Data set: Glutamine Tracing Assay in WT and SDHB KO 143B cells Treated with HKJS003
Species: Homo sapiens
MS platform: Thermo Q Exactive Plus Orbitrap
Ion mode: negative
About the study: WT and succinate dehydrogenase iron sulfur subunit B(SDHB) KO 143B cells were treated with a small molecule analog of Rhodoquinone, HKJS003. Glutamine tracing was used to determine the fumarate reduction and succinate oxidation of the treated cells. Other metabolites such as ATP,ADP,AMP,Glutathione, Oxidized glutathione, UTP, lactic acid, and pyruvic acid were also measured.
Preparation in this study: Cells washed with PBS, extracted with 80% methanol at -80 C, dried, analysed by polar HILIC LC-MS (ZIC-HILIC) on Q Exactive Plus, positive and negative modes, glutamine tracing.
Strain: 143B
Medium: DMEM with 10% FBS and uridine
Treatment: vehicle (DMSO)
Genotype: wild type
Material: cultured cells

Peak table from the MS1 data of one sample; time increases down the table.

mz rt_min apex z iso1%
211.073 7.21 3.7e5 - -
243.100 7.21 3.2e5 - -
204.089 7.21 3.2e5 - -
178.062 7.21 3.2e5 - -
158.035 7.21 3.2e5 - -
107.037 7.21 3.0e5 - -
205.073 7.21 3.0e5 - -
170.047 7.21 2.4e5 - -
71.013 7.21 2.4e5 - -
182.047 7.21 2.4e5 - -
144.019 7.21 2.0e5 - -
219.089 7.21 1.9e5 - -
220.084 7.21 1.7e5 - -
187.073 7.21 1.7e5 - -
189.041 7.21 1.6e5 - -
131.043 7.21 1.5e5 - -
197.058 7.21 1.4e5 - -
217.084 7.21 1.4e5 - -
235.074 7.21 1.3e5 - -
134.054 7.21 1.3e5 - -
112.003 7.21 1.2e5 - -
188.046 7.21 1.1e5 - -
178.073 7.21 1.1e5 - -
214.110 7.21 1.0e5 - -
190.081 7.21 1.0e5 - -
137.071 7.21 9.7e4 - -
221.068 7.21 9.6e4 - -
194.057 7.21 9.5e4 - -
189.089 7.21 9.3e4 - -
216.052 7.21 9.0e4 - -
321.122 7.21 8.9e4 - -
204.052 7.21 8.9e4 - -
169.086 7.21 8.1e4 - -
169.123 7.21 7.7e4 - -
165.066 7.21 7.5e4 - -
83.013 7.21 7.3e4 - -
226.093 7.21 7.2e4 - -
305.127 7.21 6.5e4 - -
254.069 7.21 5.7e4 - -
248.116 7.21 5.7e4 - -
238.093 7.21 5.7e4 - -
255.822 7.24 2.5e5 - -
182.964 7.24 1.1e5 - -
403.556 7.24 6.4e4 2 35
257.819 7.24 2.5e5 - -
322.083 7.24 8.6e4 - -
259.817 7.24 7.2e4 - -
323.080 7.26 3.7e5 1 11
111.044 7.28 9.1e4 - -
101.034 7.28 6.8e4 - -
221.104 7.28 5.5e4 - -
258.983 7.31 2.7e5 - -
173.092 7.31 2.4e5 - -
366.109 7.31 2.0e5 - -
116.079 7.31 6.3e4 - -
103.998 7.31 5.6e4 - -
164.038 7.33 3.0e5 - -
260.981 7.33 2.7e5 - -
102.055 7.33 1.6e5 - -
169.833 7.33 1.3e5 - -
166.012 7.33 1.2e5 - -
224.980 7.33 6.1e4 - -
329.153 7.36 9.4e4 - -
234.803 7.36 6.0e4 - -
256.836 7.36 5.6e4 - -
471.080 7.36 9.1e4 - -
310.062 7.36 6.7e4 - -
255.838 7.36 6.5e4 - -
201.802 7.38 3.2e5 - -
182.047 7.38 2.2e5 - -
170.832 7.38 2.2e5 - -
318.010 7.38 1.8e5 - -
185.046 7.38 1.6e5 - -
253.085 7.38 1.5e5 - -
207.088 7.38 1.5e5 - -
147.055 7.38 1.3e5 - -
305.045 7.38 1.2e5 - -
220.084 7.38 1.1e5 - -
209.787 7.38 1.0e5 - -
199.098 7.38 9.3e4 - -
240.100 7.38 8.7e4 - -
144.029 7.38 8.6e4 - -
236.799 7.38 7.9e4 - -
254.882 7.38 7.9e4 - -
137.986 7.38 7.7e4 - -
321.122 7.38 6.7e4 - -
221.068 7.38 6.7e4 - -
256.121 7.38 6.5e4 - -
271.132 7.38 6.4e4 - -
290.116 7.38 6.4e4 - -
258.837 7.38 6.3e4 - -
258.111 7.38 5.9e4 - -
180.059 7.38 5.9e4 - -
360.011 7.38 1.5e5 - -
282.034 7.40 4.3e5 - -
378.098 7.40 2.0e5 1 13
170.996 7.40 1.2e5 - -
182.929 7.40 1.1e5 - -
328.169 7.40 8.0e4 - -
74.961 7.40 6.5e4 - -
